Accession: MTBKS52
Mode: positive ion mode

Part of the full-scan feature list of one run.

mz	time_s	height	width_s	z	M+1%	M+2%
261.030	56	9.9e1	5	-	-	-
783.197	56	9.7e1	3	-	-	-
193.064	56	8.6e1	4	-	-	-
543.112	56	1.1e3	2	1	22	-
325.099	56	5.5e2	4	-	-	-
335.054	56	3.8e2	3	-	-	-
127.034	56	3.4e2	3	-	-	-
145.045	56	2.4e2	3	-	-	-
343.111	56	2.3e2	3	-	-	-
685.219	56	1.3e2	2	-	-	-
289.085	56	1.2e2	3	-	-	-
163.055	56	1.1e2	2	-	-	-
279.036	56	1.0e2	4	-	-	-
476.145	56	1.0e2	5	-	-	-
326.108	56	8.6e1	2	-	-	-
276.110	57	2.9e2	4	-	-	-
1065.277	57	1.7e2	4	1	36	32
489.177	57	1.3e2	4	-	-	-
123.051	57	1.3e2	3	-	-	-
1407.380	57	1.2e2	2	-	-	-
381.045	57	3.2e3	3	-	-	-
382.067	57	8.5e2	6	-	-	-
383.067	57	6.8e2	7	-	-	-
723.171	57	4.0e2	4	1	34	-
365.094	57	3.4e2	5	1	16	-
738.127	57	1.5e2	4	1	48	-
503.190	57	1.1e2	4	-	-	-
130.046	58	9.3e1	11	-	-	-
643.143	58	9.6e1	3	-	-	-
460.186	59	9.6e1	4	-	-	-
516.989	59	1.6e2	6	-	-	-
859.090	59	1.0e2	5	-	-	-
118.082	59	9.8e1	5	-	-	-
277.025	61	1.3e2	11	-	-	-
277.021	62	1.1e2	10	-	-	-
242.984	71	8.6e1	3	-	-	-
152.052	77	9.6e1	4	-	-	-
118.083	79	1.1e2	5	-	-	-
277.024	79	1.4e2	2	-	-	-
217.120	79	9.0e1	3	-	-	-
161.086	80	9.8e1	4	-	-	-
133.028	85	8.5e1	5	-	-	-
150.054	86	1.4e2	6	-	-	-
242.982	90	1.6e2	4	-	-	-
169.007	91	1.8e2	8	1	12	-
138.998	93	1.9e2	8	1	12	-
437.959	93	1.9e2	8	-	-	-
438.968	93	1.4e2	7	-	-	-
129.013	94	2.1e2	8	-	-	-
337.078	103	1.7e2	6	1	20	-
322.072	108	4.7e2	4	2	30	-
643.149	108	3.4e2	4	1	33	-
130.046	108	1.2e2	5	-	-	-
514.112	108	1.0e2	4	-	-	-
330.048	109	2.7e2	4	-	-	-
332.121	110	2.0e2	2	-	-	-
113.029	111	3.2e2	4	1	7	-
245.072	111	9.2e1	3	-	-	-
182.071	113	6.1e2	4	-	-	-
165.047	113	4.0e2	3	-	-	-
136.070	113	2.1e2	4	1	11	-
183.079	113	8.8e1	4	-	-	-
307.068	113	2.9e2	4	1	22	-
613.135	113	2.3e2	3	-	-	-
484.102	113	9.7e1	3	-	-	-
346.043	114	2.6e2	4	-	-	-
101.019	114	1.8e2	4	1	9	-
407.986	114	1.1e2	2	-	-	-
152.050	114	8.9e1	4	-	-	-
289.962	114	9.8e1	3	-	-	-
348.058	118	5.9e2	3	1	15	-
136.055	119	6.1e2	3	1	13	-
269.101	119	5.9e2	3	-	-	-
270.101	119	1.0e2	3	-	-	-
268.561	119	8.7e1	2	-	-	-
152.051	123	1.8e2	3	-	-	-
334.151	128	1.1e2	3	1	15	-
229.146	130	1.3e2	3	-	-	-
158.957	143	7.9e1	28	-	-	-
121.080	146	1.0e2	4	1	7	-
294.066	147	2.4e2	2	-	-	-
143.063	147	1.5e2	4	-	-	-
103.072	147	1.3e2	3	-	-	-
219.995	147	7.8e1	4	-	-	-
158.958	151	8.0e1	13	-	-	-
167.086	153	1.4e2	3	-	-	-
121.081	153	1.2e2	3	-	-	-
220.110	163	4.3e2	3	-	-	-
219.126	164	1.7e2	3	-	-	-
158.957	170	8.6e1	20	-	-	-
203.131	171	1.1e2	2	-	-	-
474.156	176	3.9e2	3	-	-	-
319.127	177	1.1e2	3	-	-	-
322.098	188	3.1e2	2	-	-	-
157.077	188	3.1e2	4	-	-	-
135.096	188	2.1e2	3	-	-	-
234.012	188	9.7e1	4	-	-	-
117.088	188	9.3e1	3	-	-	-
323.106	188	8.2e1	3	-	-	-
448.178	189	4.7e2	2	1	23	-
205.090	192	2.5e2	3	-	-	-
353.080	194	8.0e1	2	-	-	-
307.160	194	1.2e2	3	-	-	-
561.225	196	1.8e2	2	-	-	-
231.162	201	1.7e2	3	-	-	-
438.177	215	1.8e2	3	-	-	-
603.117	216	8.2e1	3	-	-	-
581.123	217	4.8e3	3	-	-	-
582.134	217	1.6e3	3	1	26	5
1161.269	217	1.7e2	2	-	-	-
563.119	217	1.2e2	3	-	-	-
580.127	217	1.2e2	4	-	-	-
438.172	218	1.6e2	3	-	-	-
177.048	219	1.0e2	5	-	-	-
581.131	223	3.9e2	3	-	-	-
158.955	225	9.5e1	9	-	-	-
595.146	227	1.7e2	2	1	30	-
603.115	228	1.0e2	6	-	-	-
582.134	228	2.2e3	6	1	26	6
580.122	228	2.1e2	6	-	-	-
613.122	228	1.6e2	7	-	-	-
1161.263	228	1.4e2	6	1	54	-
579.117	228	9.9e1	6	-	-	-
727.188	230	9.6e1	3	-	-	-
581.121	231	5.1e3	4	-	-	-
408.163	231	1.0e2	4	-	-	-
245.180	232	1.1e2	3	-	-	-
566.139	233	1.9e3	3	1	23	6
547.127	233	1.8e2	3	-	-	-
1129.273	233	9.5e1	3	-	-	-
233.078	235	9.1e1	4	-	-	-
209.147	235	1.0e2	2	-	-	-
612.144	236	2.4e3	3	1	26	7
610.132	236	2.0e2	3	-	-	-
449.094	236	1.8e2	4	-	-	-
664.053	236	1.6e2	4	-	-	-
643.133	236	1.5e2	3	-	-	-
665.061	236	1.3e2	4	1	29	-
1221.289	236	1.1e2	3	-	-	-
633.122	236	1.0e2	3	-	-	-
609.127	236	8.3e1	3	-	-	-
727.188	239	9.6e1	4	1	33	-
595.149	240	2.3e2	3	1	29	-
158.957	240	1.0e2	76	-	-	-
581.135	240	9.8e1	4	-	-	-
337.047	241	1.2e2	6	1	24	-
245.179	244	1.7e2	3	-	-	-
1182.180	244	9.1e1	3	-	-	-
566.138	244	2.8e3	4	1	24	5
547.126	244	2.6e2	4	-	-	-
1130.268	244	8.6e1	2	-	-	-
618.049	244	8.2e1	3	-	-	-
727.188	245	1.1e2	4	-	-	-
957.114	245	8.9e1	3	1	36	-
956.102	245	8.1e1	4	-	-	-
340.063	246	4.4e2	3	-	-	-
437.977	246	8.3e1	4	1	22	-
341.072	246	9.5e1	4	-	-	-
611.143	247	1.3e2	4	-	-	-
448.085	247	1.0e2	3	-	-	-
449.087	248	2.2e3	3	-	-	-
450.097	248	5.8e2	3	1	24	-
773.169	249	6.2e2	4	1	39	-
618.051	249	8.1e1	5	1	64	-
566.139	250	2.1e3	4	1	24	5
547.126	250	2.4e2	4	-	-	-
587.120	250	1.3e2	5	1	31	8
1129.274	250	9.0e1	3	-	-	-
236.173	255	4.2e2	4	-	-	-
596.150	257	3.1e3	4	1	24	6
433.099	257	3.7e2	3	-	-	-
649.058	257	1.6e2	4	-	-	-
1242.201	257	1.4e2	3	1	90	-
648.060	258	2.2e2	4	-	-	-
617.130	258	1.5e2	4	1	30	-
648.055	258	2.1e2	4	-	-	-
480.208	260	4.2e2	3	1	23	-
579.153	261	2.8e2	3	-	-	-
815.201	261	2.1e2	4	1	35	-
757.172	263	1.2e3	3	1	38	11
565.136	263	2.1e2	3	-	-	-
179.065	263	1.4e2	3	-	-	-
395.087	263	8.9e1	2	-	-	-
197.075	264	1.0e2	3	-	-	-
787.182	265	3.4e3	3	1	34	11
626.160	265	3.0e3	4	1	24	6
788.183	265	1.2e3	5	1	33	-
482.221	265	2.9e2	4	1	31	-
463.107	265	1.7e2	3	1	31	-
647.140	265	1.3e2	3	-	-	-
679.074	265	1.3e2	4	1	36	-
678.066	266	1.7e2	3	-	-	-
535.126	267	3.0e2	3	-	-	-
480.209	268	3.5e2	4	1	30	-
482.225	270	1.8e2	3	-	-	-
609.132	271	1.1e2	3	-	-	-
683.122	272	1.4e3	3	1	32	7
653.114	272	1.9e2	3	-	-	-
715.112	272	1.1e2	4	1	32	-
433.099	273	4.8e2	3	-	-	-
